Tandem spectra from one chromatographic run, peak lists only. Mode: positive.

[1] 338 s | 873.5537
+++ (above 50% of base peak) | 873.555
+ (below 10%) | 871.602; 871.550; 227.203; 870.572; 869.586; 869.533; 311.293; 522.335; 871.677; 871.956; 637.448; 869.638; 870.644; 171.202; 131.070; 177.114; 577.410

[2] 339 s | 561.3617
+++ (above 50% of base peak) | 561.361
+ (below 10%) | 311.297; 559.377; 559.415; 411.367; 559.833; 325.191; 558.398; 353.305; 293.266; 333.198; 207.179; 165.070; 209.162; 543.430; 85.046; 188.103; 310.309

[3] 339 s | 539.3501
+++ (above 50% of base peak) | 539.349
++ (10-50%) | 311.295
+ (below 10%) | 537.379; 537.335; 312.300; 423.375; 175.099; 89.054; 536.358; 537.255; 523.311; 497.285; 499.337; 432.300; 536.405; 522.073; 536.877; 143.105

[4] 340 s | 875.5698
+++ (above 50% of base peak) | 875.569
+ (below 10%) | 227.202; 873.552; 871.599; 873.631; 872.614; 872.652; 872.529; 413.375; 871.542; 872.029; 171.137; 312.297; 872.936; 467.253; 451.340; 871.920; 736.982

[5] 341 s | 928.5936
+++ (above 50% of base peak) | 928.594; 924.630; 925.572; 926.071
++ (10-50%) | 926.574; 925.632; 927.077
+ (below 10%) | 227.201; 923.636; 133.083; 453.333

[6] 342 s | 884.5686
+++ (above 50% of base peak) | 884.566
++ (10-50%) | 882.046; 880.605; 881.545; 882.552; 881.603
+ (below 10%) | 227.200; 883.053; 171.136; 133.084; 228.203; 879.603; 881.967

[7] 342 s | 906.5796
+++ (above 50% of base peak) | 906.578
++ (10-50%) | 904.056; 903.554; 904.563; 905.064
+ (below 10%) | 227.199; 133.085; 311.295; 445.372; 902.647; 506.346; 312.295; 505.349; 411.361; 89.054; 881.544; 265.198; 427.350

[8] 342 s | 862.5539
+++ (above 50% of base peak) | 862.554
++ (10-50%) | 859.529; 860.031; 860.536
+ (below 10%) | 227.200; 861.035; 228.205; 89.057; 133.082; 311.294; 177.109; 312.299; 166.089; 188.105; 168.107; 858.633; 829.533

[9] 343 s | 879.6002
+++ (above 50% of base peak) | 879.600
+ (below 10%) | 227.200; 877.622; 875.567; 133.085; 875.611; 876.602; 336.259; 441.353; 312.299; 199.168; 255.229; 816.001; 171.136; 227.174; 445.363; 89.054; 851.558

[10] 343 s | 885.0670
+++ (above 50% of base peak) | 885.067; 881.543
++ (10-50%) | 882.045; 881.603; 882.547; 880.609; 882.596; 227.201; 883.065; 883.557; 171.138
+ (below 10%) | 177.109; 228.201; 233.171; 353.301; 882.155; 882.675; 133.083

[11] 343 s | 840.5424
+++ (above 50% of base peak) | 840.541
++ (10-50%) | 837.519; 838.024; 836.578; 838.524; 838.570; 837.579
+ (below 10%) | 227.200; 228.204; 133.083; 89.056; 506.358; 177.111; 166.089; 255.232; 421.249; 835.575; 505.351

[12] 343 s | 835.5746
+++ (above 50% of base peak) | 835.576
++ (10-50%) | 227.200; 505.352
+ (below 10%) | 833.603; 397.330; 133.084; 831.542; 506.360; 177.109; 228.203; 89.056; 507.344; 831.612; 832.553; 505.308; 255.230; 829.543; 331.171

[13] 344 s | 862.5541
+++ (above 50% of base peak) | 862.556; 859.528; 860.033
++ (10-50%) | 860.530; 861.040; 227.200
+ (below 10%) | 133.084; 829.555; 228.204; 177.114; 89.057; 858.632; 255.220; 830.554; 858.589; 117.088; 830.049; 837.503

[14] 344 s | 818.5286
+++ (above 50% of base peak) | 818.528
++ (10-50%) | 815.504; 816.008; 816.044; 816.546
+ (below 10%) | 227.200; 133.083; 228.204; 177.111; 505.354; 353.304; 221.138; 144.075; 188.102; 808.542; 199.166; 89.052; 166.087

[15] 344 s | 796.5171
+++ (above 50% of base peak) | 796.515
++ (10-50%) | 792.550; 793.552; 793.496
+ (below 10%) | 794.000; 227.201; 794.537; 228.204; 89.056; 463.341; 459.321; 133.083; 177.112; 353.302; 785.522; 117.089; 221.138; 184.072

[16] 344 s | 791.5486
+++ (above 50% of base peak) | 459.323; 791.549
++ (10-50%) | 460.328; 353.304; 227.201
+ (below 10%) | 789.566; 461.336; 354.308; 477.334

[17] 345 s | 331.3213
+++ (above 50% of base peak) | 85.097
++ (10-50%) | 99.113; 113.130; 127.146; 141.161; 197.226
+ (below 10%) | 155.177; 117.088; 86.101; 255.269; 97.098; 83.081; 111.115; 198.229

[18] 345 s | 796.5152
+++ (above 50% of base peak) | 796.514
++ (10-50%) | 227.200
+ (below 10%) | 794.018; 794.536; 793.492; 353.305; 133.082; 445.370; 793.552; 792.543; 463.341; 446.377; 427.357; 763.516; 354.309; 177.102; 184.075; 228.205

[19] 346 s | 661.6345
+++ (above 50% of base peak) | 659.470; 331.321
++ (10-50%) | 255.268; 332.325; 197.227
+ (below 10%) | 256.272; 113.130; 85.098; 127.146; 141.161; 313.309; 99.113

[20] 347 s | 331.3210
+++ (above 50% of base peak) | 85.097
++ (10-50%) | 99.113; 113.128; 127.145; 141.162; 197.226; 255.269
+ (below 10%) | 117.087; 86.100; 155.181; 97.097; 100.117; 83.081; 135.098; 128.150; 198.227; 142.162

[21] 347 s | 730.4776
+++ (above 50% of base peak) | 730.476
+ (below 10%) | 727.998; 728.500; 227.200; 727.454; 719.485; 177.112; 89.056; 144.075; 166.089; 188.102; 133.084; 719.989; 377.214

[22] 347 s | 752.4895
+++ (above 50% of base peak) | 752.490
+ (below 10%) | 749.465; 750.006; 750.513; 749.970; 227.201; 133.084; 177.111; 221.136; 719.976; 210.117; 89.056; 741.498; 741.996; 719.486; 421.233; 188.112; 336.753

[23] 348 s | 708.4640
+++ (above 50% of base peak) | 708.463
+ (below 10%) | 705.986; 706.487; 133.084; 177.109; 697.476; 705.445; 697.974; 89.056; 227.200; 166.089; 221.136; 188.102; 365.136; 377.215; 144.075; 675.462; 336.259

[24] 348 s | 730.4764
+++ (above 50% of base peak) | 730.476
+ (below 10%) | 728.499; 727.994; 727.450; 227.197; 133.083; 177.111; 719.487; 254.141; 188.103; 144.075; 341.338; 89.056; 166.089; 719.986; 221.136; 232.128

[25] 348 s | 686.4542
+++ (above 50% of base peak) | 686.450
+ (below 10%) | 683.974; 684.474; 177.112; 133.083; 89.056; 186.122; 243.155; 175.134; 117.090; 215.145; 683.456; 199.126; 675.458; 676.457; 227.197; 675.971; 265.166

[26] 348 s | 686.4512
+++ (above 50% of base peak) | 686.451
+ (below 10%) | 683.973; 684.475; 133.083; 177.111; 89.056; 675.460; 215.144; 221.139; 675.963; 117.089; 244.165; 227.203; 166.091; 309.191; 265.164; 447.293; 186.122

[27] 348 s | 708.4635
+++ (above 50% of base peak) | 708.464
+ (below 10%) | 705.983; 706.486; 365.135; 705.445; 166.089; 133.084; 227.202; 89.055; 675.459; 188.101; 254.142; 366.138; 698.487; 144.075; 697.479; 228.206; 221.137

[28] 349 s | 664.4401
+++ (above 50% of base peak) | 664.437
+ (below 10%) | 661.960; 662.464; 133.084; 177.111; 89.055; 221.139; 117.088; 653.443; 155.098; 199.123; 243.148; 188.103; 653.955; 661.452; 232.129; 102.064; 661.410

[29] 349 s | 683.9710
+++ (above 50% of base peak) | 683.972
++ (10-50%) | 133.083; 177.111; 227.201; 89.055; 676.461; 675.456; 186.122; 681.533; 221.139; 675.966; 333.188
+ (below 10%) | 210.116; 366.140; 166.087; 681.411; 144.074; 117.090

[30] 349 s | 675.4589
+++ (above 50% of base peak) | 133.084; 672.419; 365.134; 117.089; 89.056; 233.175; 672.926; 188.102; 166.089; 675.458; 232.128; 108.082
++ (10-50%) | 137.105; 358.270; 175.132; 337.105; 673.424; 672.495

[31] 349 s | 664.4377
+++ (above 50% of base peak) | 664.437
+ (below 10%) | 661.959; 662.460; 177.111; 133.083; 653.448; 89.056; 221.140; 653.949; 243.152; 166.089

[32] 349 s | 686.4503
+++ (above 50% of base peak) | 686.449
+ (below 10%) | 683.972; 684.471; 133.084; 227.201; 186.122; 89.055; 115.071; 215.140; 653.952; 177.112; 157.103; 117.088; 653.452; 683.435; 244.167; 81.026; 188.103

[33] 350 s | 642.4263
+++ (above 50% of base peak) | 642.424
+ (below 10%) | 640.448; 133.084; 639.945; 89.055; 177.111; 221.138; 631.434; 117.088; 631.932; 108.083; 175.132; 199.123; 233.173; 166.090; 265.163; 137.103; 102.064

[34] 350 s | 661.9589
+++ (above 50% of base peak) | 661.960
++ (10-50%) | 133.085; 653.453; 177.112; 89.055; 438.288; 409.269; 244.167; 653.945; 115.073; 305.870; 232.129; 438.788; 267.181; 659.495; 467.309; 155.097; 166.088

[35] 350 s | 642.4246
+++ (above 50% of base peak) | 642.424
+ (below 10%) | 639.947; 640.446; 133.083; 89.055; 175.131; 631.934; 177.112; 117.089; 166.088; 632.433; 631.427; 221.138; 233.175; 108.083; 166.126; 115.072; 137.103

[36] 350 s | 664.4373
+++ (above 50% of base peak) | 664.438
+ (below 10%) | 662.460; 661.961; 661.421; 133.081; 653.444; 89.056; 653.953; 662.417; 144.078; 177.111; 654.448; 227.200; 341.343; 175.132; 166.088; 527.300; 631.944

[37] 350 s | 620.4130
+++ (above 50% of base peak) | 620.411
+ (below 10%) | 540.006; 617.932; 133.084; 618.435; 558.016; 477.987; 177.111; 89.056; 393.973; 609.419; 221.138; 243.152; 329.954; 609.918; 199.124; 289.944; 287.945

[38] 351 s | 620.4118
+++ (above 50% of base peak) | 620.411
+ (below 10%) | 540.007; 618.435; 617.932; 558.014; 477.989; 133.083; 609.923; 475.993; 177.111; 89.054; 609.422; 413.978; 455.992; 245.936; 393.971; 221.137; 210.115

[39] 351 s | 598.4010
+++ (above 50% of base peak) | 598.398
+ (below 10%) | 133.083; 89.055; 177.112; 596.425; 595.926; 221.137; 587.407; 243.150; 587.905; 199.122; 166.089; 232.131; 144.076; 265.159; 188.103

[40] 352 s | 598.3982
+++ (above 50% of base peak) | 598.398
+ (below 10%) | 595.920; 177.110; 596.421; 587.407; 89.056; 133.083; 155.098; 461.767; 166.086; 587.915; 124.079

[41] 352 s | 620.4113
+++ (above 50% of base peak) | 620.411
++ (10-50%) | 540.007; 558.016; 477.989
+ (below 10%) | 475.992; 393.972; 331.953; 455.987; 245.936; 413.975; 618.440; 289.945; 415.969; 287.948; 617.942; 541.004; 267.939; 395.963

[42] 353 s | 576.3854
+++ (above 50% of base peak) | 576.385
+ (below 10%) | 177.111; 133.084; 574.404; 565.393; 565.896; 89.055; 573.909; 144.075; 232.131; 298.170; 439.263; 299.255; 573.379; 87.040; 573.420; 337.095; 221.131

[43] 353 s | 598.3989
+++ (above 50% of base peak) | 598.397
+ (below 10%) | 595.916; 89.056; 596.441; 587.415; 515.395; 232.131; 595.411; 139.072; 133.084; 309.185; 595.480; 254.139; 516.365; 235.127; 461.269; 227.200; 461.762

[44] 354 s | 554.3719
+++ (above 50% of base peak) | 554.372
+ (below 10%) | 551.634; 133.083; 89.056; 199.123; 155.101; 543.383; 177.111; 277.217; 552.632; 551.891; 552.385; 85.101; 210.118; 296.231; 124.079; 188.102; 550.622

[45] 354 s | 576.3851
+++ (above 50% of base peak) | 576.387
+ (below 10%) | 295.231; 277.221; 179.142; 265.254; 87.040; 133.086; 177.112; 151.106; 161.131; 89.056; 405.354; 278.218; 439.252; 259.207; 279.238; 299.266; 574.398

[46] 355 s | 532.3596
+++ (above 50% of base peak) | 532.361
++ (10-50%) | 473.324; 89.057
+ (below 10%) | 361.197; 102.063; 155.096; 529.358; 281.291; 336.251; 362.202; 223.088; 193.117; 529.879; 417.245; 433.392; 469.347; 484.306; 522.390

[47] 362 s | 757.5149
+++ (above 50% of base peak) | 757.517
++ (10-50%) | 755.556; 755.599
+ (below 10%) | 754.549; 427.368; 753.497; 175.132; 338.109; 755.052; 117.089; 737.537; 291.214; 445.229; 215.149; 337.101; 445.406; 568.362; 755.969

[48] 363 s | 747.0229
+++ (above 50% of base peak) | 186.123
++ (10-50%) | 215.146; 244.163; 447.297; 744.546; 81.026; 743.555; 117.087; 331.233; 115.070; 157.097; 737.497; 505.327; 157.121; 679.443; 621.412; 744.512; 448.291

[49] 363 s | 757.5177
+++ (above 50% of base peak) | 757.518
+ (below 10%) | 755.564; 755.603; 175.133; 117.089; 755.042; 754.504; 233.181; 754.549; 215.143; 447.289; 337.102; 332.151; 389.267; 738.551; 753.614; 275.205; 755.519

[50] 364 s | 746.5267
+++ (above 50% of base peak) | 215.147; 389.252; 186.124; 273.187; 175.133; 244.167; 505.334; 447.297; 621.420; 157.102; 117.089
++ (10-50%) | 679.458; 302.202; 233.180; 115.073; 563.372; 622.411; 503.313

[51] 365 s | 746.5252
+++ (above 50% of base peak) | 244.166; 215.143; 186.122; 175.131; 273.186
++ (10-50%) | 389.251; 621.417; 505.337; 117.089; 157.117; 445.274; 115.070; 447.288; 87.041; 101.094; 99.076; 563.378; 429.371

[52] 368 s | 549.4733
+++ (above 50% of base peak) | 471.366; 299.296
++ (10-50%) | 197.224; 549.479; 171.135; 547.372; 277.215; 547.434; 103.072; 87.076; 472.370; 300.308; 241.250; 357.338
+ (below 10%) | 117.087; 300.286; 315.276; 337.099

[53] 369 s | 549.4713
+++ (above 50% of base peak) | 299.294
++ (10-50%) | 471.365; 85.098; 357.339; 103.072; 300.295; 197.225; 87.073; 117.088
+ (below 10%) | 99.076; 277.212; 298.343; 547.399; 241.247; 255.274; 295.233; 125.124; 97.094

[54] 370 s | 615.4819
+++ (above 50% of base peak) | 615.480
++ (10-50%) | 613.463
+ (below 10%) | 411.364; 249.182; 191.176; 221.126; 279.037; 427.359; 195.098; 246.140; 190.112; 246.223; 149.121; 311.131; 317.199; 393.365; 597.448; 613.346

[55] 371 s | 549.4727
+++ (above 50% of base peak) | 299.295; 103.071; 255.268
++ (10-50%) | 197.226; 357.339; 145.119; 117.087; 99.114; 85.098; 127.143; 549.474; 113.128; 300.299; 256.274; 241.257; 143.104; 87.072; 337.101

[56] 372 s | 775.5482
+++ (above 50% of base peak) | 186.121; 117.087; 389.255; 302.209; 244.166; 773.571; 447.297; 233.173; 215.143
++ (10-50%) | 773.530; 273.185; 331.228; 337.109; 99.077; 175.132; 157.103; 679.453; 157.114

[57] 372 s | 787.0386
+++ (above 50% of base peak) | 787.042
++ (10-50%) | 785.530; 783.877
+ (below 10%) | 365.140; 783.597; 784.212; 783.523; 337.108; 784.567; 588.544; 785.045; 261.223; 590.541; 784.060; 750.589; 233.172; 506.353; 679.471

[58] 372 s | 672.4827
+++ (above 50% of base peak) | 117.087; 175.132; 137.104; 108.082; 233.173
++ (10-50%) | 215.145; 115.072; 166.123; 195.802; 235.161; 99.076; 205.196; 101.091; 157.120; 206.141; 423.364; 505.343; 425.373

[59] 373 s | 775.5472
+++ (above 50% of base peak) | 186.122; 117.088; 273.187; 215.144; 505.331; 244.167
++ (10-50%) | 563.373; 175.133; 233.174; 185.118; 447.289; 773.551; 302.207; 389.253; 291.217; 621.414; 737.495; 115.072

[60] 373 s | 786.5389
+++ (above 50% of base peak) | 786.536
+ (below 10%) | 365.135; 783.879; 784.206; 783.584; 784.047; 784.551; 101.097; 588.535; 233.172; 621.421; 750.574; 302.703; 737.509; 766.609; 783.057; 115.072; 117.085

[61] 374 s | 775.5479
+++ (above 50% of base peak) | 186.123; 447.298; 244.166; 117.088; 215.145; 115.072; 175.131; 273.184; 563.378; 233.172; 679.458
++ (10-50%) | 81.028; 621.415; 505.333; 157.122; 157.101; 302.204; 771.512

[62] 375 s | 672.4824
+++ (above 50% of base peak) | 137.105; 166.126; 108.083; 233.172; 115.072; 195.801; 117.087; 175.132; 195.149; 505.340
++ (10-50%) | 563.377; 447.298; 176.789; 273.166; 186.123; 231.164; 81.028; 244.167

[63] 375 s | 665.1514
+++ (above 50% of base peak) | 117.088
++ (10-50%) | 175.132; 108.082; 663.468; 233.173; 115.074; 137.105; 99.076; 166.124; 291.217; 157.126; 349.261; 663.518; 159.134; 118.092; 87.039; 176.138; 204.152

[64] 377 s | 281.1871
+++ (above 50% of base peak) | 281.185
++ (10-50%) | 209.027; 207.017; 85.098
+ (below 10%) | 251.053; 189.000; 249.042; 229.035; 233.065; 184.078; 204.008; 246.059; 251.085; 261.176; 136.092; 193.006; 163.006; 277.089

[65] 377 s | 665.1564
+++ (above 50% of base peak) | 117.087; 108.082; 175.132; 233.174
++ (10-50%) | 115.073; 137.102; 663.456; 166.128; 157.122; 101.092; 291.219; 195.146; 99.074; 425.313; 292.215; 81.065; 349.266; 607.389

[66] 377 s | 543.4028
+++ (above 50% of base peak) | 543.402
++ (10-50%) | 541.445
+ (below 10%) | 327.254; 296.954; 499.287; 427.352; 541.365; 300.285; 395.363; 424.667; 159.096; 187.093; 392.263; 169.081; 413.306; 491.312; 494.002; 299.084

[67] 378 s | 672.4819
+++ (above 50% of base peak) | 108.082; 117.088; 175.133; 137.105; 166.124
++ (10-50%) | 195.802; 233.173; 99.075; 273.188; 195.149; 215.144; 505.340; 87.039; 115.073; 563.372; 621.425; 447.286; 389.245

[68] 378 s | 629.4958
+++ (above 50% of base peak) | 629.497
++ (10-50%) | 627.481
+ (below 10%) | 412.366; 267.058; 626.457; 267.178; 311.703; 213.167; 137.099; 297.275; 562.407; 299.248; 414.221; 219.209; 290.014; 319.180; 293.679; 355.157

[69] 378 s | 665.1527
+++ (above 50% of base peak) | 117.088; 175.131; 233.176; 663.459; 108.083
++ (10-50%) | 157.121; 137.105; 115.073; 166.126; 87.041; 99.078; 291.217; 101.093; 204.152; 551.331; 262.197; 224.169; 483.352

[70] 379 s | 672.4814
+++ (above 50% of base peak) | 175.132; 117.088; 108.082; 166.127; 137.104
++ (10-50%) | 505.332; 195.147; 215.152; 233.175; 157.120; 186.123; 81.028; 389.252; 195.803; 99.074; 447.286; 244.165; 101.091

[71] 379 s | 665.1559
+++ (above 50% of base peak) | 117.087; 175.132; 233.174
++ (10-50%) | 663.465; 108.083; 137.103; 166.126; 607.393; 157.120; 99.077; 291.216; 551.332; 101.091; 115.072; 425.313; 87.041; 495.281; 552.326

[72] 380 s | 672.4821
+++ (above 50% of base peak) | 117.088; 108.082; 166.126; 175.131; 186.123; 137.106; 233.175
++ (10-50%) | 195.147; 215.148; 99.075; 447.291; 505.337; 302.207; 81.027; 87.039; 563.383; 224.168; 195.803

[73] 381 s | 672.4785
+++ (above 50% of base peak) | 108.083; 175.131; 117.088; 166.127
++ (10-50%) | 233.173; 157.118; 195.149; 186.121; 137.103; 215.149; 99.077; 563.378; 115.071; 157.101; 505.335; 244.165; 87.040; 621.414

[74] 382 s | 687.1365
+++ (above 50% of base peak) | 685.434; 687.136
++ (10-50%) | 175.133; 685.518
+ (below 10%) | 115.074; 409.263; 157.123; 99.077; 438.297; 286.855; 525.359

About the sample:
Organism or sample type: Homo sapiens
Instrument: maXis
Material: skin
Clinical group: healthy
Study: DrugMetabolism
Keywords: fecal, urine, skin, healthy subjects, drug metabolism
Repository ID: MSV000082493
